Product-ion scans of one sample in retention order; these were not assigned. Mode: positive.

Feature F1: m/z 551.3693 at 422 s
LARGE, >50% at m/z 131.0743.
MEDIUM, 15-50% at m/z 549.3379.
SMALL, <15% at m/z 89.0656 / 103.0810 / 117.0942 / 126.0256 / 132.0761 / 133.0919 / 151.0802 / 175.1371 / 184.0771 / 189.1128 / 191.1076 / 195.1275 / 233.1763 / 247.1554 / 253.1672 / 277.2163 / 327.1740 / 333.1896 / 385.2216 / 403.2332 / 443.2568 / 519.3247 / 547.8356 / 548.3332 / 548.3716 / 548.8255.

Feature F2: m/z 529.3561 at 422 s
LARGE, >50% at m/z 131.0745.
MEDIUM, 15-50% at m/z 529.3531.
SMALL, <15% at m/z 85.0706 / 87.0509 / 103.0791 / 109.1055 / 115.0780 / 117.0985 / 123.1235 / 142.9422 / 151.0998 / 171.1097 / 189.1143 / 331.2218 / 341.3093 / 342.3067 / 385.2209 / 403.2303 / 404.2383 / 430.3050 / 453.2408 / 461.2806 / 487.3280 / 491.2633 / 494.3228 / 521.3315 / 526.3102 / 527.2853.

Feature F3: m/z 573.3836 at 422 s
LARGE, >50% at m/z 131.0750.
MEDIUM, 15-50% at m/z 103.0806 / 117.0949.
SMALL, <15% at m/z 81.0768 / 89.0624 / 132.0779 / 133.0896 / 142.9440 / 147.1193 / 175.1384 / 189.1192 / 233.1721 / 261.1368 / 319.1811 / 327.1864 / 337.1696 / 403.2338 / 570.3409 / 570.8354 / 571.3311 / 571.3689.

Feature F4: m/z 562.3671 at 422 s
LARGE, >50% at m/z 131.0738 / 526.3427 / 526.8435.
MEDIUM, 15-50% at m/z 103.0785 / 117.0943 / 527.3469 / 559.3558.
SMALL, <15% at m/z 85.0679 / 86.1027 / 95.0911 / 115.0791 / 126.0277 / 132.0781 / 133.0888 / 133.1053 / 157.1252 / 171.1109 / 175.1364 / 201.1000 / 230.1174 / 233.1758 / 247.1630 / 259.1407 / 288.1620 / 353.2493 / 527.8503 / 543.3737 / 560.3842.

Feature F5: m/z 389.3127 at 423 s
LARGE, >50% at m/z 147.1200 / 371.2971.
MEDIUM, 15-50% at m/z 95.0914 / 105.0749 / 107.0891 / 109.1059 / 119.0895 / 121.1051 / 133.1059 / 135.1206 / 145.1053 / 149.1366 / 159.1216 / 161.1356 / 163.1519 / 173.1358 / 175.1530 / 189.1680 / 201.1671 / 215.1819 / 229.1996 / 235.1732 / 261.1889 / 275.2049 / 289.2194 / 321.2596 / 339.2712 / 372.3032.

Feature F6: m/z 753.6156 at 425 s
LARGE, >50% at m/z 359.2970.
MEDIUM, 15-50% at m/z 341.2858 / 360.2982.
SMALL, <15% at m/z 95.0918 / 109.1048 / 121.1054 / 135.1210 / 137.1371 / 149.1358 / 151.1147 / 163.1524 / 177.1674 / 181.1243 / 195.1413 / 205.1625 / 209.1567 / 231.2149 / 235.1718 / 245.2317 / 249.1881 / 263.2035 / 277.2190 / 323.2764 / 342.2867 / 361.3038 / 664.4393 / 664.9370 / 751.4711.

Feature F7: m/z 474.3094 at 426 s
LARGE, >50% at m/z 438.2890.
MEDIUM, 15-50% at m/z 131.0749 / 149.1000 / 165.0959 / 201.1006 / 230.1184 / 438.7896 / 439.2916.
SMALL, <15% at m/z 135.1199 / 145.1062 / 147.1206 / 149.1379 / 151.0780 / 159.1204 / 174.0930 / 175.1342 / 177.0946 / 181.0831 / 189.1248 / 194.1093 / 223.1309 / 227.1819 / 232.1371 / 257.2289 / 259.1402 / 389.2491 / 472.3108 / 472.3746.

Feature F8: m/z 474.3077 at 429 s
LARGE, >50% at m/z 474.3013.
MEDIUM, 15-50% at m/z 165.0947 / 438.2939 / 438.7913.
SMALL, <15% at m/z 95.0922 / 105.0729 / 107.0919 / 109.1075 / 117.0939 / 123.1215 / 131.0730 / 137.0653 / 149.0992 / 151.0783 / 161.1342 / 165.0580 / 173.1280 / 177.0969 / 180.0792 / 181.0863 / 189.1288 / 191.1117 / 194.1075 / 201.0978 / 203.1094 / 223.1293 / 439.2993 / 472.3493.

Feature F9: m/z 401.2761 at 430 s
LARGE, >50% at m/z 151.0793.
MEDIUM, 15-50% at m/z 191.1100.
SMALL, <15% at m/z 95.0898 / 107.0909 / 109.1060 / 121.1050 / 123.0853 / 123.1198 / 133.1037 / 135.1207 / 137.0641 / 145.1044 / 149.1001 / 149.1378 / 152.0831 / 159.1204 / 163.0783 / 163.1163 / 175.0777 / 177.0945 / 177.1322 / 187.1167 / 189.0944 / 192.1147 / 195.1413 / 203.1096 / 205.1253 / 206.1303.

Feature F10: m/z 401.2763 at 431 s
LARGE, >50% at m/z 151.0795.
MEDIUM, 15-50% at m/z 191.1103.
SMALL, <15% at m/z 93.0751 / 95.0892 / 105.0749 / 107.0900 / 109.1068 / 121.1053 / 123.0845 / 135.0844 / 135.1199 / 137.0624 / 147.1208 / 149.1353 / 150.0719 / 152.0833 / 161.1386 / 163.0815 / 175.0808 / 175.1490 / 177.0942 / 189.0954 / 192.1154 / 203.1106 / 205.1258 / 206.1311 / 217.1286 / 219.1382.

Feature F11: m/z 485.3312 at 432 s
LARGE, >50% at m/z 149.1001 / 341.3077 / 389.2157 / 483.3456.
MEDIUM, 15-50% at m/z 117.0577 / 117.0935 / 126.0323 / 175.1365 / 331.1785 / 342.3152 / 390.2283 / 447.2657 / 482.2933 / 482.3289 / 483.3044 / 485.3306.

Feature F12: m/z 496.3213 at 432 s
LARGE, >50% at m/z 496.3145.
MEDIUM, 15-50% at m/z 155.0135.
SMALL, <15% at m/z 98.9897 / 109.1060 / 116.0734 / 135.1216 / 184.0774 / 467.3128 / 467.8206 / 479.3466 / 493.2913 / 494.3522.

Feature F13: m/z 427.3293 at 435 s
LARGE, >50% at m/z 151.0793.
MEDIUM, 15-50% at m/z 191.1107.
SMALL, <15% at m/z 93.0744 / 95.0897 / 109.1059 / 121.1054 / 123.0833 / 123.1208 / 133.1048 / 135.0837 / 135.1215 / 147.1210 / 149.0998 / 149.1371 / 152.0829 / 153.1322 / 161.0980 / 165.0934 / 175.1158 / 177.0947 / 189.0967 / 189.1308 / 192.1136 / 203.1115 / 205.1258 / 217.1251 / 339.2234 / 357.2339.

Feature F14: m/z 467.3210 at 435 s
LARGE, >50% at m/z 317.2481 / 467.3144.
SMALL, <15% at m/z 126.0700 / 149.1000 / 151.0794 / 152.0841 / 179.1067 / 193.1237 / 194.1301 / 295.1699 / 315.2350 / 318.2524 / 319.2558 / 407.2539 / 464.3031 / 465.2980.

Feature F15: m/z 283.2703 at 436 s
LARGE, >50% at m/z 81.0748 / 83.0903 / 93.0743 / 95.0904 / 97.1058 / 107.0894 / 121.1050 / 135.1208 / 149.1364.
MEDIUM, 15-50% at m/z 69.0760 / 79.0596 / 97.0696 / 109.1053 / 111.0842 / 111.1214 / 123.1208 / 125.1002 / 139.1164 / 153.1305 / 163.1516 / 177.1667.
SMALL, <15% at m/z 83.0538 / 85.1059 / 91.0589 / 167.1459 / 181.1621 / 191.1826 / 247.2441.

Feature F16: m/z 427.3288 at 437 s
LARGE, >50% at m/z 151.0793.
MEDIUM, 15-50% at m/z 191.1105.
SMALL, <15% at m/z 81.0750 / 95.0898 / 107.0894 / 109.1053 / 123.0843 / 123.1215 / 133.1055 / 135.0835 / 135.1205 / 147.1215 / 149.0984 / 149.1363 / 152.0821 / 153.0855 / 153.1308 / 163.1171 / 165.0947 / 175.1149 / 177.0943 / 192.1137 / 203.1097 / 203.1826 / 205.1256 / 206.1275 / 339.2235 / 357.2347.

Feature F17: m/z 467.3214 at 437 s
LARGE, >50% at m/z 467.3145.
MEDIUM, 15-50% at m/z 317.2484.
SMALL, <15% at m/z 81.0752 / 106.0681 / 107.0895 / 109.1063 / 126.0681 / 135.0870 / 137.1326 / 149.0991 / 150.1012 / 151.0803 / 163.0772 / 189.1281 / 191.1106 / 193.1234 / 194.1297 / 261.1834 / 262.1915 / 275.2016 / 295.1704 / 318.2523 / 319.2527 / 465.3008.

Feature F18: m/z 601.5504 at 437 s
LARGE, >50% at m/z 247.2447 / 265.2556 / 283.2663.
MEDIUM, 15-50% at m/z 139.1151 / 153.1316 / 266.2610 / 284.2699.
SMALL, <15% at m/z 85.1066 / 111.0849 / 121.1047 / 125.1000 / 131.0738 / 135.1207 / 143.1105 / 149.1360 / 157.1257 / 163.1520 / 167.1475 / 171.1418 / 177.1680 / 181.1625 / 185.1579 / 195.1776 / 199.1736 / 209.1922 / 213.1889 / 227.2025 / 248.2485.

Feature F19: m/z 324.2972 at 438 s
LARGE, >50% at m/z 81.0749 / 95.0901 / 306.2814.
MEDIUM, 15-50% at m/z 62.0667 / 67.0601 / 79.0592 / 83.0904 / 91.0591 / 93.0742 / 105.0741 / 107.0901 / 109.1052 / 119.0896 / 121.1052 / 123.1207 / 133.1052 / 135.1208 / 147.1206 / 307.2695.
SMALL, <15% at m/z 96.0937 / 97.1052 / 98.0652 / 137.1365 / 149.1357 / 161.1361 / 163.1523 / 245.2299 / 263.2404.

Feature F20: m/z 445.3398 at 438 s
LARGE, >50% at m/z 151.0789.
MEDIUM, 15-50% at m/z 191.1106.
SMALL, <15% at m/z 81.0757 / 95.0898 / 97.0694 / 109.1050 / 119.0895 / 123.0856 / 123.1217 / 133.1053 / 135.0822 / 135.1202 / 147.1229 / 149.1009 / 149.1345 / 152.0827 / 153.1305 / 161.1009 / 163.1533 / 165.0940 / 177.0943 / 177.1290 / 187.1495 / 189.0948 / 192.1124 / 197.0856 / 203.1111 / 205.1266.

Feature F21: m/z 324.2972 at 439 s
LARGE, >50% at m/z 81.0750 / 95.0904 / 306.2812.
MEDIUM, 15-50% at m/z 67.0597 / 79.0591 / 91.0592 / 93.0744 / 105.0743 / 109.1057 / 121.1052 / 123.1212 / 133.1055 / 307.2698.
SMALL, <15% at m/z 62.0663 / 69.0752 / 83.0900 / 97.1055 / 107.0901 / 119.0902 / 135.1216 / 137.1362 / 147.1220 / 161.1370 / 163.1518 / 175.1510 / 186.2255 / 263.2415 / 324.2949.

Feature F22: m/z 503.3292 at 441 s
LARGE, >50% at m/z 467.3126 / 503.3217.
MEDIUM, 15-50% at m/z 467.8129.
SMALL, <15% at m/z 93.0743 / 106.0761 / 117.0748 / 117.0966 / 119.0878 / 122.0313 / 129.0742 / 131.0751 / 141.0752 / 143.0891 / 145.1059 / 151.0790 / 159.1202 / 161.1339 / 164.0402 / 173.1358 / 187.1516 / 230.1198 / 385.2256 / 468.3140 / 468.8071 / 500.3833 / 501.3123 / 501.3511 / 501.3880.

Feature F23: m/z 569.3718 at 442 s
LARGE, >50% at m/z 87.0492 / 103.0432 / 117.0955 / 157.1260 / 165.0963 / 175.1362 / 389.2548 / 419.2328 / 533.3524 / 535.3044 / 540.3600.
MEDIUM, 15-50% at m/z 99.0853 / 108.0945 / 115.0804 / 131.0731 / 132.1067 / 151.0783 / 233.1773 / 255.1625 / 331.2097 / 343.1751 / 359.1645 / 361.1779 / 371.2420 / 477.2682 / 478.2762 / 505.3248 / 540.8579.

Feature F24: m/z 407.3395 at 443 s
LARGE, >50% at m/z 149.1001.
MEDIUM, 15-50% at m/z 150.1030 / 163.0799 / 189.1318.
SMALL, <15% at m/z 81.0759 / 95.0914 / 105.0747 / 109.1038 / 121.1059 / 123.0511 / 123.1203 / 135.1231 / 137.0985 / 145.1052 / 147.1203 / 149.0629 / 149.1355 / 159.1176 / 161.1371 / 163.1151 / 175.1148 / 175.1513 / 188.1263 / 189.1655 / 190.1317 / 201.1312 / 203.1462 / 387.2928.

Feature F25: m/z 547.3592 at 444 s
LARGE, >50% at m/z 184.0764.
MEDIUM, 15-50% at m/z 87.0490 / 103.0437 / 104.1114 / 117.0947 / 157.1279 / 175.1387 / 375.1965 / 433.2403 / 487.2758 / 491.2793 / 511.3430 / 512.3423 / 518.3409 / 518.8453 / 523.3293 / 545.3464.
SMALL, <15% at m/z 79.0720 / 115.0795 / 123.1234 / 195.0089 / 233.1789 / 353.3135 / 389.2521 / 519.3527 / 524.3431 / 544.3598 / 545.3127.

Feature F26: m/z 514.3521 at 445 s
LARGE, >50% at m/z 226.1104 / 389.2171 / 447.2576 / 481.2999 / 505.2986 / 511.3100 / 512.3068 / 514.3553.
MEDIUM, 15-50% at m/z 117.0572 / 117.0953 / 133.0884 / 157.1260 / 193.0853 / 233.1763 / 331.1741 / 429.2910.

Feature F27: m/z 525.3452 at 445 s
LARGE, >50% at m/z 184.0777.
MEDIUM, 15-50% at m/z 104.1108 / 353.3078 / 496.3354.
SMALL, <15% at m/z 87.0492 / 117.0946 / 131.0733 / 173.0275 / 175.1363 / 185.0785 / 189.1331 / 313.2038 / 331.1721 / 331.2060 / 341.3120 / 354.3123 / 389.2176 / 447.2417 / 447.3014 / 479.2750 / 489.3213 / 496.8326 / 497.3382 / 506.3655 / 523.3193.

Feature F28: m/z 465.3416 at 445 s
LARGE, >50% at m/z 165.0943 / 465.3358.
MEDIUM, 15-50% at m/z 149.0995 / 166.0982 / 294.3192.
SMALL, <15% at m/z 95.0899 / 105.0733 / 109.1076 / 133.1059 / 136.0805 / 137.0999 / 149.1365 / 161.1373 / 175.1169 / 175.1529 / 189.1310 / 191.1103 / 201.0993 / 203.1485 / 312.3309 / 426.3526 / 427.3564 / 463.3049.

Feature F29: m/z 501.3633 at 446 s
LARGE, >50% at m/z 501.3562.
SMALL, <15% at m/z 79.0692 / 87.0479 / 99.0853 / 108.0897 / 117.0712 / 157.1279 / 185.1347 / 208.0986 / 337.2682 / 403.2348 / 467.3091 / 467.8125 / 498.3501 / 499.3741.

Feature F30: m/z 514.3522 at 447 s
LARGE, >50% at m/z 117.0601 / 389.2179 / 447.2558 / 505.2983.
MEDIUM, 15-50% at m/z 115.0816 / 117.0942 / 175.1358 / 226.1105 / 255.1548 / 313.1635 / 331.1807 / 390.2137 / 448.2599 / 497.3204 / 506.3048 / 511.3053 / 512.3151 / 514.3594.

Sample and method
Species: Mus musculus
MS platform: impact
Latitude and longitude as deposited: 32.84 N, 117.26 W
Infection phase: post
Treatment: uninfected control
Extract: 50% methanol
Time: day 21 post-infection
Method: LC-MS C18 positive ESI, maXis Impact
Health: healthy
Material: feces
Keywords: Chagas, fecal, Trypanosoma cruzi
Repository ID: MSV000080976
